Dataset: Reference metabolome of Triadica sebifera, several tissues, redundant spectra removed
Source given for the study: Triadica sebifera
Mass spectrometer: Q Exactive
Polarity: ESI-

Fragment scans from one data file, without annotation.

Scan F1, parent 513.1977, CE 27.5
57.0333 = 14
59.0125 = 130
67.0176 = 10
69.0333 = 9
71.0126 = 99
72.9918 = 10
73.0283 = 32
79.0176 = 16
83.0126 = 23
85.0282 = 46
89.0232 = 39
95.0128 = 38
99.0072 = 16
101.0232 = 90
107.0127 = 37
111.0078 = 22
113.0234 = 38
119.0339 = 16
123.0077 = 174
124.0155 = 11
125.0234 = 161
136.9874 = 11
139.0027 = 40
140.0110 = 25
141.0184 = 22
151.0029 = 80
168.0054 = 26
169.0134 = 155
181.1227 = 31
199.1337 = 59
300.9989 = 11
343.1758 = 18
361.1868 = 436
362.1904 = 44
495.1886 = 34
513.1977 = 1000

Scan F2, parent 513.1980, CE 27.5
59.0125 = 193
71.0125 = 153
73.0282 = 32
83.0126 = 37
85.0282 = 62
87.0076 = 24
89.0234 = 60
95.0126 = 52
101.0232 = 118
107.0127 = 49
111.0077 = 48
113.0234 = 52
123.0078 = 216
125.0235 = 265
139.0031 = 59
140.0108 = 38
151.0027 = 87
166.9978 = 35
168.0056 = 49
169.0134 = 233
177.0179 = 29
181.1224 = 49
199.1329 = 49
214.9982 = 28
299.9906 = 23
300.9986 = 42
318.0008 = 29
326.0432 = 37
354.0363 = 43
361.1868 = 613
362.1898 = 46
413.1247 = 123
441.1203 = 50
469.1150 = 32
495.1881 = 28
513.1979 = 1000

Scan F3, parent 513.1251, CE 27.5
59.0124 = 79
68.9969 = 55
70.9104 = 25
71.0126 = 70
73.0280 = 27
78.9575 = 37
83.0127 = 36
85.0282 = 100
87.0076 = 44
95.0125 = 35
96.9590 = 89
96.9682 = 74
98.0234 = 43
99.0076 = 75
101.0232 = 52
111.0077 = 38
113.0233 = 105
113.9948 = 250
115.0026 = 110
125.0232 = 48
127.0026 = 55
129.0187 = 37
134.0363 = 220
157.0135 = 61
169.0135 = 80
174.0163 = 199
175.0229 = 33
193.0498 = 149
277.0564 = 457
278.0587 = 29
300.9984 = 25
337.0775 = 1000
338.0805 = 63
453.1031 = 49
453.2345 = 48
513.1241 = 877

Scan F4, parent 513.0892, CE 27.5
59.0125 = 752
71.0126 = 101
83.0489 = 150
107.0129 = 106
109.0285 = 96
111.0076 = 114
123.0079 = 124
125.0236 = 207
139.0026 = 104
149.0235 = 89
150.0311 = 173
151.0031 = 180
161.0239 = 72
165.0550 = 178
166.9981 = 73
169.0131 = 178
175.0396 = 73
178.9976 = 172
203.0342 = 79
205.0128 = 77
233.0454 = 97
243.0299 = 93
261.0414 = 85
271.0248 = 159
287.0193 = 91
288.0282 = 105
289.0337 = 92
315.0151 = 93
333.0253 = 75
377.0695 = 82
451.3292 = 132
452.3322 = 1000
453.3353 = 218
479.0832 = 105
495.0780 = 70
513.0887 = 95

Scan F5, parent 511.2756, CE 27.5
55.0175 = 33
57.0331 = 34
59.0125 = 648
61.9870 = 42
71.0125 = 277
73.0282 = 112
83.0126 = 85
85.0283 = 170
87.0076 = 21
89.0232 = 24
99.0074 = 47
101.0232 = 326
113.0234 = 110
125.0233 = 36
131.0340 = 395
161.0445 = 104
209.1178 = 23
319.2125 = 1000
320.2159 = 74
451.2543 = 114

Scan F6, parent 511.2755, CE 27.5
55.0175 = 56
57.0332 = 49
59.0125 = 761
61.9871 = 136
71.0125 = 482
72.9918 = 35
73.0282 = 240
83.0126 = 167
85.0282 = 263
87.0075 = 42
89.0232 = 78
95.0126 = 56
99.0078 = 79
101.0232 = 560
103.0389 = 31
111.0077 = 44
113.0233 = 204
119.0340 = 22
123.0078 = 30
125.0238 = 76
131.0340 = 27
139.0028 = 37
140.0104 = 34
143.0337 = 26
159.0286 = 46
161.0444 = 152
163.0603 = 23
168.0050 = 48
169.0135 = 52
171.1015 = 46
209.1179 = 138
305.1968 = 1000
306.1998 = 68
319.2120 = 61
451.2546 = 969
452.2575 = 133

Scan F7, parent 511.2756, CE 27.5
55.0176 = 59
57.0332 = 37
59.0125 = 818
61.9871 = 91
71.0125 = 476
72.9918 = 33
73.0282 = 191
83.0126 = 193
85.0282 = 263
87.0075 = 26
89.0232 = 56
95.0125 = 32
97.0283 = 21
99.0076 = 83
101.0232 = 566
103.0387 = 28
111.0075 = 28
113.0233 = 176
119.0336 = 37
123.0072 = 22
125.0234 = 49
143.0336 = 38
159.0292 = 45
161.0445 = 168
163.0603 = 22
169.0133 = 42
171.1013 = 22
209.1178 = 92
305.1969 = 969
306.2008 = 66
319.2122 = 58
349.2368 = 20
451.2546 = 1000
452.2568 = 106

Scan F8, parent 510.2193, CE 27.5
59.0126 = 42
61.9870 = 1000
71.0125 = 27
89.0234 = 20
123.0078 = 20
125.0231 = 30
169.0138 = 38

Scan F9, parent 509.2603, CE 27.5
59.0125 = 697
61.9870 = 73
71.0126 = 311
72.9918 = 52
73.0282 = 202
83.0126 = 28
85.0283 = 134
87.0075 = 49
87.0439 = 1000
89.0232 = 200
99.0077 = 29
101.0233 = 372
103.0389 = 99
113.0235 = 65
115.0388 = 27
119.0338 = 84
125.0235 = 54
131.0340 = 128
143.0338 = 96
145.0501 = 50
161.0451 = 57
163.0604 = 373
169.0135 = 30
205.0712 = 152
317.1958 = 62
377.2176 = 32
449.2407 = 103

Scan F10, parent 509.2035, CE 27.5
53.0019 = 74
57.0331 = 24
59.0126 = 78
71.0125 = 87
73.0280 = 21
80.9969 = 95
83.0126 = 466
85.0283 = 31
99.0072 = 32
101.0234 = 54
107.0127 = 23
108.9916 = 29
111.0077 = 128
113.0231 = 30
125.0233 = 77
125.9952 = 52
127.0027 = 1000
128.0059 = 32
133.0281 = 51
135.0437 = 21
136.9869 = 80
139.0023 = 25
153.9893 = 22
154.9976 = 97
161.0235 = 186
169.0132 = 82
179.0342 = 34
347.1859 = 23
481.2063 = 24
509.2019 = 408

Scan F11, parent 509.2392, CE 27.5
59.0125 = 96
71.0125 = 87
73.0282 = 19
85.0281 = 43
89.0231 = 27
93.0333 = 315
95.0127 = 19
98.0235 = 81
101.0233 = 65
113.0232 = 35
121.0284 = 17
123.0077 = 17
125.0234 = 53
136.0154 = 24
137.0234 = 848
138.0271 = 35
155.1068 = 42
161.0235 = 19
169.0133 = 64
179.0340 = 27
227.1652 = 25
509.2395 = 1000

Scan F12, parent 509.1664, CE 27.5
59.0125 = 84
71.0126 = 70
73.0281 = 18
83.0125 = 15
85.0283 = 25
89.0233 = 28
95.0128 = 30
101.0234 = 43
107.0127 = 52
109.0646 = 20
111.0077 = 18
113.0233 = 27
123.0077 = 158
125.0234 = 198
134.0364 = 42
139.0027 = 37
140.0107 = 28
141.0187 = 24
149.0601 = 16
151.0028 = 112
160.0154 = 54
161.0230 = 16
168.0057 = 33
169.0134 = 307
175.0390 = 56
176.0474 = 33
191.0703 = 30
193.0499 = 80
207.0659 = 15
211.0243 = 58
235.0607 = 112
265.0717 = 37
271.0458 = 58
295.0826 = 51
313.0570 = 28
509.1664 = 1000

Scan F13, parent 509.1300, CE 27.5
59.0125 = 365
61.9869 = 80
71.0126 = 298
73.0281 = 78
83.0126 = 60
85.0283 = 118
87.0439 = 514
89.0232 = 92
95.0131 = 37
99.0075 = 43
101.0232 = 210
109.0283 = 149
113.0232 = 86
125.0232 = 58
131.0341 = 51
137.0234 = 574
161.0446 = 59
163.0026 = 150
164.0105 = 162
165.0185 = 631
169.0136 = 61
177.0179 = 55
178.9980 = 128
202.9977 = 74
206.9930 = 91
208.0008 = 991
209.0084 = 1000
210.0120 = 58
221.0081 = 77
241.0353 = 102
246.9881 = 262
357.0962 = 37
401.0901 = 35
421.2087 = 45
433.1109 = 99
465.1379 = 83

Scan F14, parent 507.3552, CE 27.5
55.0176 = 52
57.0333 = 45
58.0046 = 33
59.0125 = 885
61.9870 = 53
71.0125 = 860
72.0157 = 29
72.9917 = 64
73.0282 = 166
83.0127 = 108
85.0282 = 293
87.0074 = 40
89.0232 = 453
95.0126 = 65
99.0076 = 82
101.0232 = 604
113.0233 = 355
119.0339 = 210
132.0208 = 126
134.0364 = 95
143.0340 = 61
147.0077 = 39
159.0291 = 63
160.0157 = 521
161.0445 = 185
175.0031 = 39
175.0392 = 619
176.0427 = 34
179.0552 = 61
193.0498 = 115
202.9978 = 52
235.0246 = 51
246.9881 = 66
279.0146 = 222
345.3004 = 182
507.3527 = 1000

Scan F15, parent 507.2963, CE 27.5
59.0125 = 32
78.9578 = 22
133.0286 = 250
134.0369 = 56
135.0443 = 151
152.9950 = 37
161.0236 = 1000
162.0269 = 54
179.0342 = 50
271.2276 = 95
279.2329 = 233
280.2354 = 35
347.2585 = 99
415.2491 = 472
416.2519 = 73
433.2594 = 171
434.2626 = 22
507.2950 = 662

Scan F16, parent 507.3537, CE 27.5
55.0176 = 51
57.0332 = 56
59.0125 = 238
61.9870 = 10
71.0126 = 463
72.0158 = 11
72.9918 = 23
73.0282 = 182
83.0126 = 101
85.0283 = 283
85.9998 = 10
87.0077 = 32
89.0232 = 49
95.0128 = 39
97.0283 = 17
99.0076 = 81
101.0232 = 405
111.0077 = 64
113.0234 = 171
119.0336 = 12
125.0234 = 26
129.0180 = 25
132.0209 = 19
134.0359 = 11
143.0339 = 19
159.0290 = 63
160.0157 = 58
161.0446 = 149
169.0136 = 13
175.0393 = 59
299.2589 = 32
345.3009 = 127
346.3052 = 13
507.3540 = 1000

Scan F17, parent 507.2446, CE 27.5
55.0175 = 21
58.0046 = 25
59.0125 = 1000
71.0125 = 337
73.0281 = 27
83.0127 = 34
85.0284 = 63
87.0074 = 31
89.0232 = 516
101.0231 = 228
113.0232 = 140
119.0338 = 163
125.0232 = 36
131.0340 = 390
143.0340 = 43
149.0445 = 188
161.0442 = 59
179.0553 = 143
191.0555 = 168
315.1794 = 20
447.2239 = 57

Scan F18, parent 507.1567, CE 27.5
71.0126 = 56
75.0074 = 65
87.0076 = 107
101.8654 = 47
105.0182 = 196
139.9659 = 49
147.0292 = 67
165.0398 = 1000
357.9404 = 48
437.0729 = 47

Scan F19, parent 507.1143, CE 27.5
59.0125 = 260
61.9871 = 62
71.0126 = 193
73.0282 = 169
85.0283 = 49
87.0439 = 53
89.0232 = 159
101.0233 = 125
113.0233 = 65
119.0129 = 60
119.0343 = 36
125.0236 = 38
131.0128 = 47
131.0340 = 54
147.0079 = 214
148.0157 = 65
149.0446 = 84
159.0081 = 50
161.0445 = 37
169.0137 = 33
175.0030 = 206
176.0107 = 231
177.0179 = 39
179.0341 = 43
191.0346 = 81
202.9980 = 314
207.0294 = 40
216.0056 = 39
221.0087 = 87
235.0245 = 237
246.9882 = 319
259.9957 = 44
279.0147 = 1000
280.0184 = 71
447.2223 = 74
507.1159 = 131

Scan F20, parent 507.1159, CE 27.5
55.0176 = 97
57.0333 = 97
59.0126 = 559
61.9871 = 47
71.0125 = 1000
72.0159 = 95
72.9919 = 41
73.0282 = 338
83.0126 = 175
85.0283 = 532
86.0315 = 68
87.0078 = 58
89.0232 = 150
95.0127 = 81
99.0075 = 129
101.0232 = 692
102.0267 = 105
111.0076 = 81
113.0233 = 375
114.0266 = 46
119.0340 = 40
125.0233 = 77
135.0442 = 45
151.0031 = 41
159.0290 = 93
161.0445 = 289
162.0483 = 63
178.9978 = 212
219.0656 = 162
327.0887 = 52
343.2848 = 54
344.2886 = 121
345.2988 = 114
355.0822 = 298
387.1079 = 122
431.0991 = 51

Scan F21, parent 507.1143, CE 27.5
59.0126 = 23
69.0333 = 24
125.0234 = 668
169.0134 = 1000
170.0167 = 27

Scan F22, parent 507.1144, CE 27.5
59.0124 = 25
71.0124 = 56
95.0126 = 25
107.0128 = 79
111.0078 = 21
123.0077 = 110
125.0234 = 596
134.0363 = 257
135.0436 = 26
137.0235 = 57
139.0028 = 30
139.0392 = 19
140.0106 = 21
149.0598 = 104
151.0029 = 78
168.0054 = 42
169.0134 = 908
170.0168 = 40
178.0263 = 230
179.0341 = 47
193.0499 = 280
211.0244 = 20
241.0357 = 21
313.0565 = 520
314.0588 = 41
463.1262 = 26
507.1141 = 1000

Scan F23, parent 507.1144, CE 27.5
59.0125 = 81
71.0125 = 80
85.0282 = 27
89.0230 = 32
95.0125 = 31
97.0281 = 18
101.0232 = 29
107.0128 = 103
109.0282 = 20
111.0077 = 35
113.0231 = 29
121.0281 = 22
123.0077 = 111
124.0161 = 25
125.0234 = 617
126.0266 = 18
134.0361 = 250
137.0232 = 65
139.0027 = 65
139.0392 = 26
149.0599 = 92
151.0024 = 77
152.0345 = 32
166.9978 = 29
168.0053 = 42
169.0134 = 772
170.0165 = 35
178.0262 = 149
193.0498 = 267
194.0533 = 29
300.9991 = 51
313.0565 = 336
463.1257 = 132
464.1285 = 21
489.1011 = 36
507.1142 = 1000

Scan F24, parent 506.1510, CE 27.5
108.0206 = 80
125.0234 = 29
138.0187 = 1000
139.0224 = 35
169.0135 = 59

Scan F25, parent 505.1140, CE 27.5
59.0125 = 25
121.0285 = 1000
122.0318 = 36
181.0649 = 27
197.0605 = 28
225.0549 = 22
313.0717 = 51
417.0978 = 91
505.1153 = 49

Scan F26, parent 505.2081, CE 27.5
55.0174 = 48
57.0331 = 73
58.0046 = 34
59.0125 = 627
71.0126 = 1000
72.9918 = 60
73.0282 = 297
83.0125 = 143
85.0283 = 499
87.0074 = 60
89.0232 = 345
95.0124 = 119
99.0075 = 192
101.0232 = 719
111.0073 = 34
113.0233 = 475
119.0338 = 225
123.0078 = 40
125.0236 = 95
131.0338 = 48
135.0440 = 40
143.0342 = 48
159.0287 = 74
161.0446 = 344
161.0598 = 366
169.0138 = 104
179.0547 = 57
205.0351 = 38
209.1178 = 46
281.1547 = 104
299.1652 = 665
300.1685 = 54
313.1652 = 66
445.2035 = 35
461.2176 = 183
505.2075 = 68

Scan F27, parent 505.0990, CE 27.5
59.0125 = 68
71.0124 = 41
85.0281 = 27
93.0333 = 104
107.0127 = 58
108.0207 = 54
111.0440 = 68
125.0234 = 536
133.0285 = 34
135.0442 = 163
137.0234 = 51
138.0187 = 601
155.0340 = 100
161.0235 = 99
169.0134 = 1000
170.0168 = 44
173.0447 = 262
179.0342 = 131
191.0554 = 280
300.9991 = 21
325.0566 = 86
335.0770 = 68
343.0670 = 447
344.0705 = 31
353.0876 = 91
505.0986 = 378

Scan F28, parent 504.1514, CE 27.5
116.0495 = 34
160.0395 = 1000
161.0429 = 46
204.0296 = 47
504.1510 = 109

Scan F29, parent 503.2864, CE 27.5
58.0047 = 25
59.0125 = 1000
61.9871 = 37
71.0126 = 425
72.9919 = 31
73.0283 = 46
78.9582 = 20
83.0128 = 25
85.0283 = 105
87.0076 = 29
89.0232 = 445
95.0128 = 25
99.0077 = 23
101.0233 = 245
113.0234 = 181
119.0339 = 181
125.0235 = 24
143.0344 = 30
161.0447 = 75
179.0556 = 85
209.0601 = 129
209.1188 = 29
273.0049 = 20
341.2716 = 24

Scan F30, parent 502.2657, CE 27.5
59.0125 = 313
71.0125 = 262
72.9917 = 29
73.0282 = 44
81.0333 = 29
83.0124 = 27
83.0490 = 128
85.0283 = 91
87.0077 = 25
89.0232 = 140
95.0127 = 24
101.0232 = 162
113.0233 = 96
117.0335 = 34
119.0342 = 54
123.0077 = 29
125.0232 = 57
139.0755 = 210
145.0285 = 111
146.0320 = 66
156.1019 = 27
158.1178 = 64
160.0157 = 47
161.0201 = 23
169.0134 = 60
175.0393 = 48
176.0425 = 26
181.1227 = 120
183.1023 = 22
191.0550 = 27
193.0502 = 22
206.1182 = 22
224.1284 = 68
404.1927 = 106
484.2549 = 29
502.2661 = 1000

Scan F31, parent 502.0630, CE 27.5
123.0078 = 32
125.0233 = 53
139.0024 = 37
166.9982 = 40
169.0140 = 74
187.0027 = 27
200.0107 = 25
216.0048 = 22
217.0134 = 20
242.9935 = 108
244.0001 = 22
257.0087 = 30
270.9884 = 421
271.9939 = 48
273.0042 = 23
283.9966 = 76
285.0020 = 32
298.0110 = 60
298.9834 = 504
299.9910 = 743
300.9983 = 415
311.9905 = 34
312.9992 = 253
314.0034 = 30
316.9931 = 25
323.0061 = 24
324.0160 = 51
327.0142 = 30
328.9939 = 116
339.0016 = 292
340.0088 = 61
356.9876 = 23
445.0414 = 69
462.0440 = 1000
463.0469 = 118
502.0621 = 388

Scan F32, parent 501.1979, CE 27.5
59.0125 = 84
67.0176 = 12
71.0125 = 71
72.9917 = 10
73.0283 = 17
79.0175 = 11
83.0124 = 18
85.0283 = 32
87.0074 = 13
89.0230 = 18
95.0125 = 26
97.0283 = 10
101.0233 = 39
107.0127 = 67
111.0076 = 32
113.0233 = 36
123.0077 = 166
124.0155 = 13
125.0234 = 261
126.0267 = 11
127.0025 = 10
136.9870 = 15
139.0027 = 50
140.0108 = 40
141.0184 = 21
141.0911 = 11
151.0027 = 115
161.0960 = 10
168.0056 = 57
169.0134 = 332
170.0168 = 16
211.0240 = 54
271.0462 = 53
300.9974 = 17
313.0565 = 32
501.1971 = 1000

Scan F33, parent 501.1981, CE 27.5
59.0125 = 129
67.0175 = 23
71.0125 = 85
72.9919 = 20
73.0282 = 20
79.0177 = 33
85.0283 = 29
89.0231 = 33
95.0129 = 62
101.0232 = 68
107.0128 = 131
111.0076 = 61
113.0232 = 29
123.0077 = 330
124.0152 = 36
125.0234 = 516
136.9871 = 40
139.0026 = 108
140.0107 = 71
141.0181 = 44
151.0028 = 202
160.0392 = 48
168.0055 = 130
169.0134 = 667
170.0165 = 29
211.0242 = 399
212.0280 = 22
271.0461 = 655
272.0496 = 33
299.0196 = 44
300.9984 = 23
331.0658 = 81
457.1715 = 427
458.1753 = 46
483.1876 = 120
501.1978 = 1000

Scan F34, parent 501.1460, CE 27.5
59.0125 = 20
85.0283 = 137
87.0076 = 26
93.0333 = 62
127.0390 = 32
173.0444 = 25
191.0554 = 1000
192.0591 = 46

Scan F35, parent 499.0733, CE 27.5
59.0126 = 48
67.0176 = 60
71.0126 = 54
82.9530 = 33
85.0282 = 38
95.0127 = 110
97.0283 = 42
107.0127 = 54
111.0076 = 291
123.0078 = 286
125.0233 = 450
139.0028 = 381
140.0106 = 190
141.0184 = 1000
142.0216 = 40
165.9900 = 39
166.9979 = 662
167.0345 = 32
168.0046 = 67
169.0135 = 651
170.0169 = 43
182.9926 = 43
183.9985 = 34
185.0084 = 213
211.0242 = 224
271.0461 = 735
300.9982 = 54
303.0723 = 422
313.0560 = 139
331.0669 = 277
337.0766 = 78
347.0570 = 45
385.0897 = 53
455.0834 = 425
456.0871 = 57
499.0710 = 66

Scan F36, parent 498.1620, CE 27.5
59.0125 = 61
61.9871 = 22
71.0124 = 20
108.0206 = 111
138.0187 = 1000
139.0221 = 30

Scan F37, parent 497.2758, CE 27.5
59.0125 = 1000
71.0126 = 99
85.0283 = 25
89.0232 = 119
96.9588 = 38
101.0232 = 72
113.0235 = 42
119.0338 = 53
179.0553 = 32
437.2461 = 43

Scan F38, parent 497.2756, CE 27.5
59.0125 = 49
71.0125 = 36
101.0232 = 22
305.2141 = 39
335.2227 = 1000
336.2261 = 102
497.2763 = 146

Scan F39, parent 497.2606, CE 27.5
55.0176 = 48
57.0331 = 54
59.0125 = 977
61.9871 = 68
71.0126 = 554
72.9918 = 55
73.0282 = 219
83.0126 = 172
85.0283 = 271
87.0074 = 38
89.0232 = 229
95.0125 = 35
99.0075 = 79
101.0232 = 584
103.0390 = 34
111.0079 = 20
113.0234 = 235
119.0342 = 77
125.0233 = 56
129.0182 = 22
131.0340 = 31
143.0345 = 30
159.0289 = 35
161.0446 = 132
169.0136 = 31
179.0556 = 34
291.1815 = 994
292.1839 = 59
305.1980 = 21
335.2237 = 22
437.2392 = 1000
438.2428 = 117

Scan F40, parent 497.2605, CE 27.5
55.0175 = 22
57.0332 = 24
59.0125 = 692
61.9870 = 58
71.0126 = 278
72.9917 = 20
73.0283 = 108
83.0126 = 86
85.0283 = 183
89.0231 = 54
95.0126 = 20
99.0074 = 60
101.0232 = 334
113.0234 = 118
125.0235 = 31
131.0340 = 343
161.0446 = 122
305.1969 = 1000
306.1998 = 68
335.2234 = 34
437.2395 = 111
